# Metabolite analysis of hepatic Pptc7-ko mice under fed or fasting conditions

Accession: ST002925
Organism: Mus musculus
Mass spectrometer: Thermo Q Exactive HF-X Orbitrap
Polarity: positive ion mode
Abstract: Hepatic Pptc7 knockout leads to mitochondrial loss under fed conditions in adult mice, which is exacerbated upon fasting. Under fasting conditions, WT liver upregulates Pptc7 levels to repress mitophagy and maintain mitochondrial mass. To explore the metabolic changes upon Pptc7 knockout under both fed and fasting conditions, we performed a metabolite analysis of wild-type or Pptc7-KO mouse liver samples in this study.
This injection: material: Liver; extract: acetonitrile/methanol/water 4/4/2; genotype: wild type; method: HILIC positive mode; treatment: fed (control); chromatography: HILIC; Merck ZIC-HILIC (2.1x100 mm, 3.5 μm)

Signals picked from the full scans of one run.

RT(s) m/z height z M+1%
327 106.0689 4.9e5 - -
331 148.0604 8.9e5 - -
331 88.0763 7.7e5 - -
337 864.6630 4.5e5 1 78
337 489.4246 3.0e5 - -
340 500.4211 5.7e5 1 39
340 143.0815 2.8e5 - -
342 104.9927 2.6e6 - -
342 104.1074 1.3e6 - -
342 97.0765 6.0e5 - -
342 84.0814 4.1e5 - -
342 151.1230 3.7e5 - -
343 191.1213 4.2e5 - -
344 488.4210 8.3e5 - -
344 890.5431 4.6e5 - -
345 86.0970 1.9e6 - -
346 113.0542 2.3e5 - -
347 708.5118 1.3e6 - -
347 228.0978 8.4e5 1 14
347 232.1543 3.3e5 - -
347 250.0797 2.9e5 - -
347 891.5473 2.9e5 1 33
347 865.5276 2.4e5 1 65
347 836.6075 4.1e5 - -
349 124.0871 3.3e6 1 8
349 81.0453 1.2e6 - -
349 98.0717 7.1e5 - -
349 113.0712 4.7e5 - -
351 462.2670 7.4e5 - -
351 191.1212 5.9e5 - -
352 104.9927 2.5e6 - -
354 709.5150 6.9e5 - -
354 776.5577 5.1e5 1 54
354 290.2518 4.5e5 - -
354 446.3992 3.1e5 - -
355 186.1852 3.9e5 - -
356 200.1644 3.8e5 - -
356 289.2485 2.5e6 - -
358 159.0764 4.4e5 - -
358 474.4055 6.4e5 - -
359 533.3256 1.0e6 - -
359 374.3627 3.1e5 - -
359 463.2704 2.6e5 - -
360 682.4861 3.6e5 - -
361 498.2883 6.3e5 - -
361 750.5439 6.0e5 1 37
361 534.3287 3.1e5 - -
362 666.4632 5.2e5 - -
362 752.5591 4.6e5 - -
365 104.9927 2.7e6 - -
365 123.9409 1.1e6 - -
365 107.9672 1.0e6 - -
365 141.9129 2.2e5 - -
366 748.5275 1.2e6 1 45
369 836.6339 9.1e5 1 59
371 86.0970 2.3e6 - -
371 114.0665 1.9e6 - -
371 138.1026 5.1e5 - -
371 104.1074 1.4e6 - -
371 79.9903 1.2e6 - -
374 346.3314 8.2e5 - -
374 184.0638 3.8e5 - -
376 818.5686 4.1e5 - -
376 347.3348 2.6e5 - -
376 724.5280 1.1e6 1 45
376 194.1540 8.9e5 1 15
377 177.1386 6.1e5 - -
378 167.1292 2.9e5 - -
379 448.4147 2.5e5 - -
383 171.1492 1.5e6 - -
383 102.0918 1.0e6 - -
383 289.2567 6.3e5 - -
383 332.3160 3.4e5 - -
384 136.0618 2.0e6 - -
384 649.5189 3.9e5 1 48
384 816.5464 3.8e5 - -
384 570.4575 3.3e5 - -
384 144.0768 2.4e5 - -
384 556.4420 2.4e5 - -
384 432.3835 3.5e5 - -
385 812.5193 1.6e6 1 50
385 114.0665 1.5e6 - -
385 303.1737 2.9e5 - -
385 540.4473 2.6e5 - -
386 814.5350 1.3e6 1 57
386 607.3910 4.3e5 - -
386 651.5350 4.3e5 1 42
386 204.1870 4.2e5 - -
386 810.5066 4.0e5 - -
386 614.4840 3.0e5 1 28
386 202.3658 2.4e5 - -
386 600.4679 2.4e5 - -
387 828.4943 2.8e5 - -
388 104.9927 2.9e6 1 5
388 188.1645 7.4e5 - -
389 114.0665 1.3e6 - -
389 472.3898 9.9e5 1 36
389 804.4887 2.8e5 - -
390 788.5202 2.8e6 1 49
390 771.5671 9.0e5 - -
